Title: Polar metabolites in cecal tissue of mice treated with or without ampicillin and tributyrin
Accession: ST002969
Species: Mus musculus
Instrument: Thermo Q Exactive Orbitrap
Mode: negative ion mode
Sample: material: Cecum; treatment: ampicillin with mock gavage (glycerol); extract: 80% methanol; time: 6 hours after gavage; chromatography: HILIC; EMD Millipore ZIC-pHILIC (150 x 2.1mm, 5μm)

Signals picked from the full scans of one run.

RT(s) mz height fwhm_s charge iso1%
964 549.132 8.3e4 14 1 26
964 461.078 6.9e4 14 1 13
964 659.041 5.8e4 12 1 18
964 681.140 4.0e4 12 1 24
964 504.078 3.9e4 16 1 20
964 567.142 3.9e4 14 - -
964 493.027 3.8e4 10 1 16
965 232.010 1.3e5 21 - -
965 361.018 7.4e4 14 - -
965 60.977 3.5e4 25 - -
966 723.202 1.7e5 12 1 28
966 637.059 1.2e5 14 1 19
966 557.117 9.0e4 16 1 26
966 575.128 8.9e4 16 1 22
966 561.148 6.4e4 15 1 18
966 715.217 5.0e4 12 1 25
966 848.095 4.1e4 10 1 30
966 590.123 3.9e4 14 1 20
966 602.163 3.9e4 14 - -
966 628.056 3.6e4 25 - -
967 168.991 2.6e5 15 1 5
967 224.023 2.6e5 15 1 8
967 247.984 5.6e4 21 - -
968 527.102 2.8e5 12 1 17
968 568.140 1.5e5 14 1 21
968 603.159 1.4e5 15 1 23
968 443.047 1.1e5 15 1 9
968 573.112 6.1e4 14 - -
968 779.177 5.1e4 12 1 22
968 722.206 4.8e4 14 - -
968 613.052 3.6e4 19 1 33
968 481.031 3.4e4 15 - -
969 289.995 5.6e4 13 - -
969 176.936 3.4e4 15 - -
970 843.137 2.1e5 12 1 21
970 654.083 1.5e5 12 1 15
970 865.119 1.1e5 12 1 24
970 670.057 6.7e4 13 1 15
970 501.031 6.6e4 12 - -
970 839.093 5.2e4 17 1 25
970 459.022 4.8e4 15 - -
970 725.160 4.3e4 12 1 27
971 120.981 2.3e5 13 - -
971 259.013 2.1e5 27 1 7
971 421.064 1.4e5 13 1 11
971 60.009 1.3e5 310 - -
971 286.003 9.0e4 15 - -
971 817.110 4.2e4 13 1 28
971 460.085 3.7e4 17 - -
971 464.081 3.3e4 15 1 19
971 632.072 3.3e4 15 1 18
973 359.062 1.4e5 17 - -
973 220.988 5.4e4 35 - -
973 92.026 3.9e4 13 - -
973 145.051 3.7e4 25 - -
973 68.014 3.7e4 13 - -
973 163.040 3.6e4 19 - -
973 136.052 3.4e4 37 - -
973 121.052 3.3e4 33 - -
973 769.112 7.1e4 12 1 25
973 773.120 5.2e4 12 1 17
973 441.069 3.9e4 25 1 21
973 623.204 3.4e4 17 1 24
975 170.997 4.5e4 49 - -
975 116.983 3.6e4 21 - -
975 558.077 2.8e5 12 1 20
975 552.145 1.0e5 14 1 18
975 562.084 6.6e4 12 1 12
975 584.067 3.9e4 12 - -
975 481.107 3.5e4 17 - -
975 559.133 3.5e4 17 1 21
975 580.058 3.3e4 14 1 19
977 219.978 4.7e4 16 - -
977 146.028 3.7e4 19 - -
977 71.054 3.6e4 23 - -
977 695.088 3.4e4 12 1 30
979 115.044 2.8e5 21 - -
979 222.008 1.5e5 15 - -
979 124.007 1.4e5 19 - -
979 387.114 1.3e5 19 1 12
979 194.025 6.7e4 19 - -
979 488.059 8.4e4 14 1 12
979 470.152 3.7e4 25 1 20
981 190.018 1.6e5 23 - -
981 243.027 1.1e5 17 - -
981 68.051 8.8e4 21 - -
981 341.109 3.9e4 21 - -
981 482.128 1.9e5 14 - -
983 294.083 3.1e5 25 1 10
983 223.046 1.7e5 14 - -
983 126.031 1.2e5 27 - -
983 281.031 9.3e4 18 - -
983 239.034 6.6e4 14 - -
983 146.082 4.0e4 138 - -
983 130.023 3.4e4 16 - -
983 806.235 8.5e4 16 1 31
983 467.092 8.2e4 14 1 18
983 548.184 5.9e4 25 - -
983 510.041 3.8e4 14 1 22
985 502.178 5.3e4 25 1 20
